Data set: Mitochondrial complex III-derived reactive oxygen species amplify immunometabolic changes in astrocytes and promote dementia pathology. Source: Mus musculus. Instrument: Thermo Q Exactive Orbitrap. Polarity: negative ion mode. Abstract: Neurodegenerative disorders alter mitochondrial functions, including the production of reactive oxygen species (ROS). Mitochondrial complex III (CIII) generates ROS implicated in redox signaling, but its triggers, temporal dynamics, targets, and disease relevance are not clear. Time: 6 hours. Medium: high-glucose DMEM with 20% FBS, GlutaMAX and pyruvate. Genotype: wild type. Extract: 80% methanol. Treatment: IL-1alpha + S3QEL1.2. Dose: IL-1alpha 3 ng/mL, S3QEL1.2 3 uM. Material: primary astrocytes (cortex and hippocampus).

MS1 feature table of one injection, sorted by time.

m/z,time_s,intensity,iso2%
367.088,460,1.6e5,-
288.060,460,1.1e5,-
147.066,460,8.2e4,-
116.051,460,7.6e4,-
511.157,460,6.5e4,-
192.070,460,5.7e4,-
449.092,460,4.4e4,-
489.163,460,4.2e4,-
279.083,460,3.6e4,-
571.166,460,3.4e4,-
429.154,462,1.7e5,-
242.078,462,1.6e5,-
283.078,462,1.5e5,-
307.067,462,1.2e5,-
285.093,462,9.7e4,-
323.041,462,9.1e4,-
301.059,462,8.5e4,-
204.080,462,5.7e4,-
389.071,462,4.7e4,-
374.055,462,3.5e4,-
261.041,463,2.0e5,31
374.115,463,1.3e5,-
150.023,463,1.1e5,-
208.934,463,1.1e5,-
223.082,463,1.0e5,-
434.124,463,1.0e5,-
258.056,463,6.1e4,-
202.120,463,6.0e4,-
260.072,463,4.9e4,-
278.055,463,3.7e4,-
233.021,464,3.5e5,6
206.002,464,2.9e5,33
258.075,464,1.6e5,-
188.036,464,1.4e5,-
222.098,464,1.3e5,-
137.987,464,1.2e5,-
292.140,464,8.7e4,-
210.931,464,4.2e4,-
407.172,464,4.2e4,-
235.953,464,3.9e4,-
290.055,465,3.7e5,-
319.076,465,3.3e5,-
100.040,465,1.2e5,-
149.043,465,8.5e4,-
312.050,465,6.8e4,-
516.127,465,6.5e4,-
292.053,465,5.9e4,-
379.085,465,5.6e4,-
199.072,465,4.6e4,-
456.119,465,4.2e4,-
149.041,465,4.2e4,-
232.026,465,4.1e4,-
461.088,465,3.7e4,-
270.039,465,3.6e4,-
394.052,465,3.2e4,-
322.009,465,2.9e4,-
246.020,465,2.9e4,-
372.058,467,2.3e5,-
598.130,467,4.1e4,-
220.083,467,3.1e4,-
215.033,468,1.2e5,-
306.058,468,5.5e4,-
350.109,468,3.6e4,-
164.035,469,6.8e4,-
454.061,470,1.2e5,-
536.064,470,5.9e4,-
217.030,470,3.3e4,-
514.070,470,2.9e4,-
89.046,472,7.6e4,-
277.073,472,4.9e4,-
121.041,472,3.0e4,-
325.065,473,4.9e4,-
260.057,473,3.5e4,-
263.023,474,6.3e4,-
199.038,474,5.2e4,-
125.001,474,4.7e4,-
78.959,474,3.3e4,-
342.966,475,4.3e4,-
328.040,475,3.8e4,-
155.071,475,3.4e4,-
270.975,477,1.9e5,-
328.984,477,6.9e4,-
211.020,477,3.7e4,-
286.974,477,3.3e4,-
150.056,477,3.2e4,-
187.109,477,3.1e4,-
176.035,477,3.0e4,-
287.990,478,9.8e4,-
343.049,478,7.5e4,-
366.033,478,7.0e4,-
269.979,478,5.2e4,-
192.002,478,4.7e4,-
201.124,478,3.8e4,-
89.020,479,4.4e5,-
288.986,479,3.0e5,-
89.019,479,2.5e5,-
129.017,479,1.8e5,-
192.998,479,1.2e5,-
283.068,479,1.0e5,-
114.024,479,9.0e4,-
